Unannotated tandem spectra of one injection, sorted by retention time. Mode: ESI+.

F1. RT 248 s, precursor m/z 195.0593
Medium [4-15%]: 70.904; 72.884; 90.899; 134.958; 139.031; 142.915; 168.948 | Strong [15-50%]: 110.028; 123.003; 132.920; 148.937; 150.933; 195.060 | Very strong [50-100%]: 138.029

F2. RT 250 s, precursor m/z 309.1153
Weak [0-4%]: 107.007; 152.908; 164.897 | Medium [4-15%]: 170.924 | Very strong [50-100%]: 309.115

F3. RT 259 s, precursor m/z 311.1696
Weak [0-4%]: 107.005; 135.005; 163.081 | Medium [4-15%]: 104.989; 111.000; 125.019; 170.924; 181.093; 190.933; 210.090 | Strong [15-50%]: 153.020; 191.079; 237.091 | Very strong [50-100%]: 209.091

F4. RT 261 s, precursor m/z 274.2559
Weak [0-4%]: 116.943; 148.976; 212.208; 257.247 | Medium [4-15%]: 70.012; 88.026; 98.928; 106.043; 194.970; 195.058; 230.225; 256.243 | Very strong [50-100%]: 274.256

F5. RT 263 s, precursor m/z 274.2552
Medium [4-15%]: 88.028; 98.929; 106.040; 132.919; 134.958; 148.980; 195.058 | Strong [15-50%]: 256.244 | Very strong [50-100%]: 274.256

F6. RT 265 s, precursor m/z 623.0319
Medium [4-15%]: 289.925; 331.941; 351.948; 413.965; 415.963; 457.979; 541.003 | Strong [15-50%]: 393.961; 455.981; 475.987; 477.984; 558.015 | Very strong [50-100%]: 540.002; 623.032

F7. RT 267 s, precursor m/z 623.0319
Medium [4-15%]: 289.924; 331.939; 351.947; 413.971; 415.964; 478.988; 541.004 | Strong [15-50%]: 393.961; 455.982; 475.989; 477.982; 558.014 | Very strong [50-100%]: 540.003; 623.032

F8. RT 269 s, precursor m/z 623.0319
Medium [4-15%]: 331.938; 351.947; 353.947; 413.967; 415.964; 455.980; 457.975; 541.005 | Strong [15-50%]: 393.961; 475.988; 477.984; 558.014 | Very strong [50-100%]: 540.002; 623.032

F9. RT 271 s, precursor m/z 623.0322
Medium [4-15%]: 289.926; 331.940; 351.945; 413.967; 415.965; 541.007; 559.016 | Strong [15-50%]: 393.961; 455.981; 475.986; 477.983; 558.014 | Very strong [50-100%]: 540.003; 623.032

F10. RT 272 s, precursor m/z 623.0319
Medium [4-15%]: 331.940; 351.947; 353.943; 413.968; 415.963; 457.976; 541.006 | Strong [15-50%]: 393.960; 455.982; 475.988; 477.984; 558.014 | Very strong [50-100%]: 540.004; 623.032

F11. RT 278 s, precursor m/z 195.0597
Medium [4-15%]: 83.011; 95.001; 100.898; 107.004; 120.988; 123.000; 135.004; 142.917; 149.938 | Strong [15-50%]: 110.028; 132.919; 150.933; 195.057 | Very strong [50-100%]: 138.029

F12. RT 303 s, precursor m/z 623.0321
Medium [4-15%]: 289.926; 331.938; 351.946; 413.968; 415.963; 457.977; 541.006 | Strong [15-50%]: 393.961; 455.980; 475.988; 477.983; 558.015 | Very strong [50-100%]: 540.003; 623.033

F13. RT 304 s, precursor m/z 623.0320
Medium [4-15%]: 291.920; 331.941; 351.947; 413.967; 415.965; 457.980; 541.003 | Strong [15-50%]: 393.959; 455.980; 475.986; 477.983; 558.012 | Very strong [50-100%]: 540.003; 623.032

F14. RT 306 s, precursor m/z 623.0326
Medium [4-15%]: 289.924; 331.939; 351.945; 413.967; 415.964; 455.984; 457.973; 541.006 | Strong [15-50%]: 393.961; 475.988; 477.984; 558.014 | Very strong [50-100%]: 540.002; 623.032

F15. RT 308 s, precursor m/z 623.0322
Medium [4-15%]: 289.923; 291.922; 331.939; 351.948; 393.960; 413.966; 415.964; 541.004 | Strong [15-50%]: 455.979; 475.989; 477.984; 558.012 | Very strong [50-100%]: 540.003; 623.032

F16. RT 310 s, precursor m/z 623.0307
Medium [4-15%]: 331.939; 333.932; 351.947; 353.944; 393.962; 413.966; 415.961; 455.980; 541.005 | Strong [15-50%]: 475.986; 477.984; 558.012 | Very strong [50-100%]: 540.004; 623.032

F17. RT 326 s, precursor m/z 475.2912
Weak [0-4%]: 104.949; 253.039; 269.040 | Medium [4-15%]: 147.080; 419.230 | Strong [15-50%]: 252.028; 308.096; 364.163 | Very strong [50-100%]: 251.025; 307.094; 363.162

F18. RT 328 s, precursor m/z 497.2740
Weak [0-4%]: 385.147 | Medium [4-15%]: 104.948; 128.911; 186.966; 195.070; 442.214 | Strong [15-50%]: 441.210 | Very strong [50-100%]: 497.277

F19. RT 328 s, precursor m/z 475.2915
Weak [0-4%]: 104.948; 147.080; 186.963; 269.037; 309.104 | Medium [4-15%]: 252.030; 419.224; 473.340 | Strong [15-50%]: 308.096; 364.162 | Very strong [50-100%]: 251.025; 307.093; 363.160

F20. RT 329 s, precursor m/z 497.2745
Weak [0-4%]: 166.972; 175.005; 337.093; 385.145 | Medium [4-15%]: 104.948; 186.967; 442.213 | Strong [15-50%]: 441.212 | Very strong [50-100%]: 497.275

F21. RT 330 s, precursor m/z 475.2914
Weak [0-4%]: 147.081; 174.982; 186.968; 228.959; 325.107; 337.085 | Medium [4-15%]: 252.030; 419.227; 473.338 | Strong [15-50%]: 308.098; 364.165 | Very strong [50-100%]: 251.025; 307.094; 363.160

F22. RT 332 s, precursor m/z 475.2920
Weak [0-4%]: 128.914; 147.080; 174.983; 309.092; 420.225; 473.327 | Medium [4-15%]: 252.029; 419.229 | Strong [15-50%]: 308.098; 364.165 | Very strong [50-100%]: 251.025; 307.093; 363.161

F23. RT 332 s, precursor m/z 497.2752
Weak [0-4%]: 186.966; 309.103; 343.204 | Medium [4-15%]: 104.948; 128.915; 442.210 | Strong [15-50%]: 441.209 | Very strong [50-100%]: 497.275

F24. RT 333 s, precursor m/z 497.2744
Weak [0-4%]: 104.946; 128.915; 186.966; 309.105; 385.138 | Medium [4-15%]: 442.212 | Strong [15-50%]: 441.211 | Very strong [50-100%]: 497.275

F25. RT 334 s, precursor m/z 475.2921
Weak [0-4%]: 147.082; 365.167; 420.234; 473.334 | Medium [4-15%]: 252.028; 419.223 | Strong [15-50%]: 308.097; 364.164 | Very strong [50-100%]: 251.025; 307.094; 363.160

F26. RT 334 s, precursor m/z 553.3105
Weak [0-4%]: 252.028; 476.293; 550.629 | Medium [4-15%]: 228.961; 251.024; 308.098; 365.168; 420.232; 475.293 | Strong [15-50%]: 364.164; 419.226 | Very strong [50-100%]: 307.093; 363.160

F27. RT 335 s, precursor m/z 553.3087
Weak [0-4%]: 228.961; 550.629; 551.635 | Medium [4-15%]: 308.098; 365.171; 420.229; 475.289 | Strong [15-50%]: 251.025; 364.164; 419.225 | Very strong [50-100%]: 307.093; 363.161

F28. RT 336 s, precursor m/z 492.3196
Weak [0-4%]: 104.949; 162.015; 181.054; 475.291 | Medium [4-15%]: 186.965; 308.096; 420.229 | Strong [15-50%]: 251.025; 364.163; 419.228; 441.209 | Very strong [50-100%]: 307.093; 363.160

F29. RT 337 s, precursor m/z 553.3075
Weak [0-4%]: 222.942; 228.960; 304.951; 309.106; 551.638 | Medium [4-15%]: 308.101; 365.166; 420.232; 475.289 | Strong [15-50%]: 251.025; 307.093; 364.163; 419.230 | Very strong [50-100%]: 363.161

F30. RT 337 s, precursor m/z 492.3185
Medium [4-15%]: 184.859; 244.933; 308.097; 353.070; 420.230; 441.208 | Strong [15-50%]: 104.948; 186.968; 251.024; 364.163; 419.227 | Very strong [50-100%]: 307.095; 363.161

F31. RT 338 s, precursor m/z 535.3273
Medium [4-15%]: 107.924; 228.956; 308.099; 420.230; 475.298; 533.370 | Strong [15-50%]: 251.026; 307.092; 364.165; 419.228; 441.210; 498.276 | Very strong [50-100%]: 363.161; 497.275

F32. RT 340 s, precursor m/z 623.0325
Medium [4-15%]: 269.916; 331.940; 351.946; 353.940; 393.959; 413.964; 415.963; 541.005 | Strong [15-50%]: 455.979; 475.990; 477.983; 558.014 | Very strong [50-100%]: 540.004; 623.031

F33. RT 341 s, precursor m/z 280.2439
Strong [15-50%]: 179.054; 218.083; 278.176 | Very strong [50-100%]: 95.037; 97.031

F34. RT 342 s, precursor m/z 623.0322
Medium [4-15%]: 228.958; 289.926; 351.948; 413.968; 455.980; 457.979; 541.004 | Strong [15-50%]: 393.962; 415.962; 475.989; 477.985; 558.013 | Very strong [50-100%]: 540.004; 623.032

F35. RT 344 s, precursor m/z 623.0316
Medium [4-15%]: 228.960; 291.925; 331.940; 373.950; 393.962; 413.969; 415.965; 541.006 | Strong [15-50%]: 455.980; 475.986; 477.984; 558.014 | Very strong [50-100%]: 540.002; 623.032

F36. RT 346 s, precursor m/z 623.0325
Medium [4-15%]: 228.961; 331.939; 351.948; 393.962; 413.968; 415.961; 455.979; 457.972; 541.009 | Strong [15-50%]: 475.989; 477.985; 558.014 | Very strong [50-100%]: 540.002; 623.031

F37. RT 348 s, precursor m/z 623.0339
Medium [4-15%]: 331.940; 351.952; 413.967; 415.958; 455.981; 457.977; 559.012 | Strong [15-50%]: 393.961; 475.989; 477.983; 541.007; 558.013 | Very strong [50-100%]: 540.004; 623.032

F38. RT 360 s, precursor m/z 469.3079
Medium [4-15%]: 104.948; 184.859; 244.824 | Very strong [50-100%]: 469.308

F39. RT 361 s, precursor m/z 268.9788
Medium [4-15%]: 184.861 | Strong [15-50%]: 186.965 | Very strong [50-100%]: 104.947

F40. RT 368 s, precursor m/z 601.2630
Medium [4-15%]: 104.946; 184.861; 186.967; 188.940; 214.944; 226.849; 228.957; 346.775; 521.277 | Strong [15-50%]: 520.258 | Very strong [50-100%]: 519.258

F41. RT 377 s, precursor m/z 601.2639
Weak [0-4%]: 182.867; 186.857; 308.860 | Medium [4-15%]: 184.858; 186.964; 226.853; 266.869; 346.774; 521.267 | Strong [15-50%]: 520.260 | Very strong [50-100%]: 519.261

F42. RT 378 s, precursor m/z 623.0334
Medium [4-15%]: 184.859; 289.923; 331.936; 351.943; 393.958; 413.969; 415.965; 455.982; 541.006 | Strong [15-50%]: 475.988; 477.984; 558.016 | Very strong [50-100%]: 540.004; 623.030

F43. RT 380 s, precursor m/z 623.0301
Medium [4-15%]: 184.859; 331.939; 351.951; 413.966; 455.978; 457.983; 475.987; 541.006 | Strong [15-50%]: 393.961; 415.967; 477.987; 558.015 | Very strong [50-100%]: 540.004; 623.034

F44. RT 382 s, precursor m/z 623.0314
Medium [4-15%]: 184.858; 331.941; 373.952; 413.969; 415.964; 457.979; 541.004 | Strong [15-50%]: 393.961; 455.978; 475.988; 477.985; 558.013 | Very strong [50-100%]: 540.003; 623.033

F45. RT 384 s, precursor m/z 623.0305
Medium [4-15%]: 184.859; 331.940; 413.964; 415.964; 457.976; 478.985; 541.005 | Strong [15-50%]: 393.959; 455.980; 475.986; 477.988; 558.012 | Very strong [50-100%]: 540.004; 623.033

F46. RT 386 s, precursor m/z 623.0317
Medium [4-15%]: 184.861; 291.922; 331.940; 393.964; 413.968; 455.980; 478.986; 541.004 | Strong [15-50%]: 415.963; 475.989; 477.985; 558.014 | Very strong [50-100%]: 540.003; 623.033

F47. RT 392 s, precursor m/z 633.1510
Weak [0-4%]: 226.857; 242.827 | Medium [4-15%]: 244.819; 346.775; 348.774; 355.061; 386.764 | Strong [15-50%]: 184.858; 329.225 | Very strong [50-100%]: 633.151

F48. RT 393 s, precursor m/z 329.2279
Medium [4-15%]: 91.001; 104.946; 123.000; 162.967; 185.859; 186.859; 186.966; 202.872; 255.102; 327.371; 329.229 | Very strong [50-100%]: 184.859

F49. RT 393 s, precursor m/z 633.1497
Weak [0-4%]: 242.826; 286.988; 295.135; 355.064 | Medium [4-15%]: 223.042; 225.020; 284.796; 284.993; 329.226; 346.774; 357.056; 631.441 | Strong [15-50%]: 184.857 | Very strong [50-100%]: 633.150

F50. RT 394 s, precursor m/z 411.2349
Medium [4-15%]: 104.949; 182.865; 185.859; 186.966; 281.090; 330.232 | Strong [15-50%]: 184.858 | Very strong [50-100%]: 329.229

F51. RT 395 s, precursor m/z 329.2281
Medium [4-15%]: 80.898; 185.861; 186.858; 327.368; 329.224 | Very strong [50-100%]: 184.859

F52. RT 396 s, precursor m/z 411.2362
Medium [4-15%]: 137.018; 185.862; 186.858; 237.083; 291.145; 330.229 | Strong [15-50%]: 104.947; 184.859 | Very strong [50-100%]: 329.232

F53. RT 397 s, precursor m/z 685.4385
Weak [0-4%]: 242.824; 244.821; 284.798; 346.776; 520.240 | Medium [4-15%]: 184.858; 519.258 | Very strong [50-100%]: 685.437

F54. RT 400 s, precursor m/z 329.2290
Medium [4-15%]: 80.897; 104.947; 289.142; 327.370 | Strong [15-50%]: 185.858 | Very strong [50-100%]: 184.858

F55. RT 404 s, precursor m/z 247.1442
Medium [4-15%]: 125.047; 149.059; 165.081 | Strong [15-50%]: 148.050; 184.858 | Very strong [50-100%]: 124.047

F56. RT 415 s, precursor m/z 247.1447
Medium [4-15%]: 80.895; 107.016; 107.921; 165.080 | Strong [15-50%]: 148.049; 184.859 | Very strong [50-100%]: 124.046

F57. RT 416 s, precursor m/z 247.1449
Weak [0-4%]: 166.973 | Medium [4-15%]: 83.010; 107.017; 107.926; 162.872; 165.083 | Strong [15-50%]: 148.051; 184.859 | Very strong [50-100%]: 124.046

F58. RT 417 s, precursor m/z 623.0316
Medium [4-15%]: 351.954; 354.933; 393.963; 415.966; 455.981; 457.973; 475.989; 541.005 | Strong [15-50%]: 184.859; 413.967; 477.981; 558.011 | Very strong [50-100%]: 540.001; 623.032

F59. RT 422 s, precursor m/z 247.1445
Medium [4-15%]: 80.896; 125.050; 149.055; 166.974; 189.086 | Strong [15-50%]: 148.052; 165.080; 184.860 | Very strong [50-100%]: 124.047

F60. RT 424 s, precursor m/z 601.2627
Weak [0-4%]: 107.921; 185.864; 242.820; 337.090; 343.208; 417.361; 599.447 | Medium [4-15%]: 104.946; 184.860; 284.798; 346.775; 521.265 | Strong [15-50%]: 520.261 | Very strong [50-100%]: 519.256

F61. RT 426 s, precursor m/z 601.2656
Weak [0-4%]: 132.946; 176.032; 186.967; 189.021; 226.854; 299.121; 599.465 | Medium [4-15%]: 104.948; 284.797; 346.784; 521.266 | Strong [15-50%]: 184.858; 520.260 | Very strong [50-100%]: 519.258

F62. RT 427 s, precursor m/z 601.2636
Weak [0-4%]: 182.866; 185.859; 196.075; 268.981; 346.772; 363.158; 599.444 | Medium [4-15%]: 186.963; 266.869; 284.797; 521.256 | Strong [15-50%]: 184.858; 520.265 | Very strong [50-100%]: 519.258

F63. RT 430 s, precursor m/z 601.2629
Weak [0-4%]: 104.948; 123.001; 185.861; 599.385; 599.495; 599.521 | Medium [4-15%]: 184.857; 186.965; 266.868; 346.775; 521.274; 599.435 | Strong [15-50%]: 520.262 | Very strong [50-100%]: 519.259

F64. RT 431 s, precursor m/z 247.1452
Medium [4-15%]: 104.948; 107.015; 107.924; 125.049; 165.083; 166.977; 185.859; 189.086 | Strong [15-50%]: 148.052; 184.861 | Very strong [50-100%]: 124.046

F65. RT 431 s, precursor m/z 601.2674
Weak [0-4%]: 196.966; 268.980; 284.795; 375.269; 522.258; 599.463 | Medium [4-15%]: 104.948; 184.859; 186.966; 266.871; 521.267; 599.514 | Strong [15-50%]: 520.261 | Very strong [50-100%]: 519.258

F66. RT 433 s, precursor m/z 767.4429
Medium [4-15%]: 102.085; 184.859; 186.965; 284.795; 346.783; 446.701; 520.271; 587.553; 687.420; 687.470; 765.419 | Strong [15-50%]: 519.259; 686.443 | Very strong [50-100%]: 685.439

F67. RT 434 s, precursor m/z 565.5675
Medium [4-15%]: 197.046; 281.272; 283.267; 328.324; 346.771; 563.370; 565.565 | Strong [15-50%]: 184.859; 299.288; 309.312; 311.299; 327.324 | Very strong [50-100%]: 282.262; 310.296

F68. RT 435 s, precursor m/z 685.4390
Weak [0-4%]: 184.861; 520.261 | Medium [4-15%]: 519.258 | Very strong [50-100%]: 685.439

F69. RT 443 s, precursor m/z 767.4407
Weak [0-4%]: 104.948; 107.922; 184.860; 186.963; 266.875; 344.212; 432.936; 765.469; 765.580 | Medium [4-15%]: 102.082; 519.258; 687.441 | Very strong [50-100%]: 685.438; 686.441

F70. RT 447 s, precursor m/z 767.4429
Weak [0-4%]: 102.082; 104.944; 268.982; 337.097; 520.266; 688.457 | Medium [4-15%]: 184.857; 266.875; 346.779; 519.257; 687.445; 765.449 | Strong [15-50%]: 686.444 | Very strong [50-100%]: 685.440

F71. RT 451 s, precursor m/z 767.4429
Weak [0-4%]: 107.924; 186.961; 228.959; 348.876; 506.684; 765.400; 767.432 | Medium [4-15%]: 102.082; 104.949; 184.859; 519.252; 687.447 | Very strong [50-100%]: 685.438; 686.439

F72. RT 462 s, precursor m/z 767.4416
Weak [0-4%]: 102.083; 104.951; 132.946; 266.866; 688.464; 765.422; 765.479 | Medium [4-15%]: 151.034; 184.859; 519.260; 520.260; 687.446 | Strong [15-50%]: 686.441 | Very strong [50-100%]: 685.438

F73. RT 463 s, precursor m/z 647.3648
Weak [0-4%]: 137.017; 184.858; 186.968; 323.131; 337.091; 585.507; 587.551; 588.544; 608.423; 645.363; 645.486; 645.537 | Very strong [50-100%]: 647.364

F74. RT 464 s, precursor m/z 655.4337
Weak [0-4%]: 122.999; 176.036; 193.056; 309.146; 479.308 | Medium [4-15%]: 104.947; 184.859; 337.090; 346.774; 446.267 | Strong [15-50%]: 445.263; 461.292 | Very strong [50-100%]: 460.288; 655.433

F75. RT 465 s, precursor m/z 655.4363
Weak [0-4%]: 175.004; 184.858; 221.090; 259.068; 338.094; 417.234; 551.323 | Medium [4-15%]: 104.947; 186.966; 446.263 | Strong [15-50%]: 445.264; 461.290 | Very strong [50-100%]: 460.288; 655.435

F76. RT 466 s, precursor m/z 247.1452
Medium [4-15%]: 80.898; 107.016; 125.051; 165.085; 166.976; 184.859 | Strong [15-50%]: 148.051 | Very strong [50-100%]: 124.046

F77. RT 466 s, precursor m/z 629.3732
Weak [0-4%]: 107.923; 137.018; 323.137; 346.774; 626.470 | Medium [4-15%]: 64.921; 104.949; 174.999; 184.862; 186.967; 228.961; 266.872; 627.537 | Very strong [50-100%]: 629.376

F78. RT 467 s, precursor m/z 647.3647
Weak [0-4%]: 64.924; 104.947; 132.945; 184.859; 197.052; 228.959; 284.795; 519.250; 587.545; 609.419; 645.416; 645.475 | Medium [4-15%]: 608.420 | Very strong [50-100%]: 647.365

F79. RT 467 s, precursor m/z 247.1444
Medium [4-15%]: 80.897; 82.894; 107.015; 125.051; 162.965; 165.082; 184.860 | Strong [15-50%]: 104.948; 148.051; 166.976 | Very strong [50-100%]: 124.046

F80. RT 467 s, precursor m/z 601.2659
Weak [0-4%]: 176.032; 182.868; 187.969; 266.875; 284.794; 343.202; 579.926 | Medium [4-15%]: 104.948; 184.858; 186.967; 521.261; 599.528 | Strong [15-50%]: 520.263 | Very strong [50-100%]: 519.257

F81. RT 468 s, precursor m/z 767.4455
Weak [0-4%]: 102.081; 184.862; 244.929; 268.979; 367.208; 520.269; 608.414; 688.480; 765.423 | Medium [4-15%]: 186.964; 519.258; 687.451 | Strong [15-50%]: 686.441 | Very strong [50-100%]: 685.438

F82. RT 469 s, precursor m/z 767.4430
Weak [0-4%]: 104.947; 107.919; 176.981; 337.093; 351.167; 520.253; 587.550; 608.429 | Medium [4-15%]: 102.082; 268.977; 519.256; 687.447 | Strong [15-50%]: 686.441 | Very strong [50-100%]: 685.439

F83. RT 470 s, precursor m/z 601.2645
Weak [0-4%]: 175.003; 179.073; 266.870; 375.311; 437.194; 599.355 | Medium [4-15%]: 104.949; 184.861; 186.965; 268.982; 521.259; 599.521 | Strong [15-50%]: 520.259 | Very strong [50-100%]: 519.255

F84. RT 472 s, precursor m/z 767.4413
Weak [0-4%]: 132.948; 184.859; 251.113; 268.976; 688.444; 765.415 | Medium [4-15%]: 102.084; 104.948; 186.965; 519.251; 608.419; 687.444 | Strong [15-50%]: 686.442 | Very strong [50-100%]: 685.438

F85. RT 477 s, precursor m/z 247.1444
Medium [4-15%]: 82.894; 83.012; 104.947; 107.015; 107.921; 149.051; 166.976; 184.861 | Strong [15-50%]: 148.052 | Very strong [50-100%]: 124.046

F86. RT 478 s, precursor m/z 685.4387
Weak [0-4%]: 519.260 | Very strong [50-100%]: 685.438

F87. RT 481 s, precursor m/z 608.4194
Medium [4-15%]: 104.948; 184.859; 186.968; 191.000; 196.960; 230.012; 295.095; 527.304; 585.535; 605.437; 605.531; 606.411; 606.542 | Very strong [50-100%]: 608.418

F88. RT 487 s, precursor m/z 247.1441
Medium [4-15%]: 80.896; 107.016; 125.051; 149.052; 166.973 | Strong [15-50%]: 148.052 | Very strong [50-100%]: 124.046

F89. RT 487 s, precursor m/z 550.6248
Weak [0-4%]: 104.950; 120.947; 123.001; 137.019; 166.974; 176.035; 184.860; 186.967; 193.052; 267.097; 277.120; 298.327; 331.171 | Very strong [50-100%]: 550.625

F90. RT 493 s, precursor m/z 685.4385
Very strong [50-100%]: 685.438

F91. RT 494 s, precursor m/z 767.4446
Weak [0-4%]: 102.083 | Medium [4-15%]: 687.444 | Strong [15-50%]: 686.443 | Very strong [50-100%]: 685.438

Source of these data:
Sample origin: Akkermansia muciniphila
MS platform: impact HD
Preparation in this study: Cultures in diluted BHI, anaerobic, 48 h; extracted with 50% methanol-water; UltiMate 3000 UPLC, Kinetex C18 column (50x2.1 mm, 1.7 um), Maxis Impact Q-TOF, ESI positive mode.
Treatment: chemical mixture
Setting: anaerobic
Medium: diluted BHI
Strain: ATCC BAA-835
Time: 48 h
Extract: 50% methanol-water
Data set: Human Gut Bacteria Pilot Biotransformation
